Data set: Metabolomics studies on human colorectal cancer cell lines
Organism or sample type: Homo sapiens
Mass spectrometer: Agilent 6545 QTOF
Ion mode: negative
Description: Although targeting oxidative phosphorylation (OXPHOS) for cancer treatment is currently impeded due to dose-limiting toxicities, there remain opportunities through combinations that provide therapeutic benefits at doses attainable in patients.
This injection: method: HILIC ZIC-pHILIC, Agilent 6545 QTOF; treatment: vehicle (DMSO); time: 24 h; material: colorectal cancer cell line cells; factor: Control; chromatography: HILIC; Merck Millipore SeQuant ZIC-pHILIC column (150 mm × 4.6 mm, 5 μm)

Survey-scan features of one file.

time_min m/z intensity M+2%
30.50 594.990 3.1e3 -
30.51 250.980 3.0e3 -
30.54 436.110 6.5e3 -
30.54 346.935 2.3e3 -
30.55 444.995 4.2e3 -
30.57 139.998 2.2e3 -
30.58 164.984 9.0e3 -
30.58 807.990 3.2e3 -
30.60 240.998 2.8e3 -
30.60 295.002 2.1e3 -
30.62 269.011 3.3e3 -
30.62 469.944 3.1e3 -
30.62 164.003 2.2e3 -
30.64 938.003 3.4e3 -
30.64 562.899 2.8e3 -
30.64 245.917 2.5e3 -
30.64 507.561 2.4e3 -
30.65 344.062 2.5e3 -
30.66 437.086 2.1e3 -
30.69 247.455 4.5e3 -
30.69 828.990 3.2e3 -
30.71 269.013 3.0e3 -
30.72 302.930 2.3e3 -
30.73 560.900 5.6e3 -
30.73 800.135 2.8e3 -
30.74 581.959 2.4e3 -
30.75 603.959 5.6e3 -
30.75 342.047 2.8e3 -
30.76 794.950 6.2e3 -
30.76 603.985 2.8e3 -
30.77 416.111 4.7e3 -
30.78 394.999 3.8e3 -
30.80 344.999 3.5e3 -
30.80 250.975 3.1e3 -
30.82 844.946 3.6e3 -
30.82 331.001 3.1e3 -
30.82 433.091 2.8e3 -
30.82 138.020 2.6e3 -
30.82 141.924 2.6e3 -
30.82 240.998 2.5e3 -
30.82 437.090 2.4e3 -
30.83 347.125 2.3e3 -
30.84 436.110 5.6e3 -
30.84 544.992 3.8e3 -
30.84 599.097 3.1e3 -
30.84 389.077 2.5e3 -
30.90 357.931 2.2e3 -
30.91 616.065 5.4e3 -
30.91 233.039 2.8e3 -
30.91 239.158 2.6e3 -
30.92 329.114 3.5e3 -
30.92 617.089 2.2e3 -
30.95 433.067 5.0e3 -
30.95 247.455 4.6e3 -
30.95 245.004 3.5e3 -
30.95 87.007 3.4e3 -
30.95 326.051 2.8e3 -
30.95 508.059 2.2e3 -
30.97 331.001 3.2e3 -
30.97 617.065 2.6e3 -
30.99 373.103 2.9e3 -
30.99 128.021 2.4e3 -
30.99 451.101 2.2e3 -
31.00 262.988 3.4e3 -
31.00 372.098 2.1e3 -
31.01 799.133 5.0e3 -
31.01 347.104 4.2e3 -
31.48 249.992 4.1e3 -
31.69 435.106 2.8e3 -
31.86 436.087 3.6e3 -
31.87 86.000 4.0e3 -
31.87 94.993 2.6e3 -
31.87 164.036 2.2e3 -
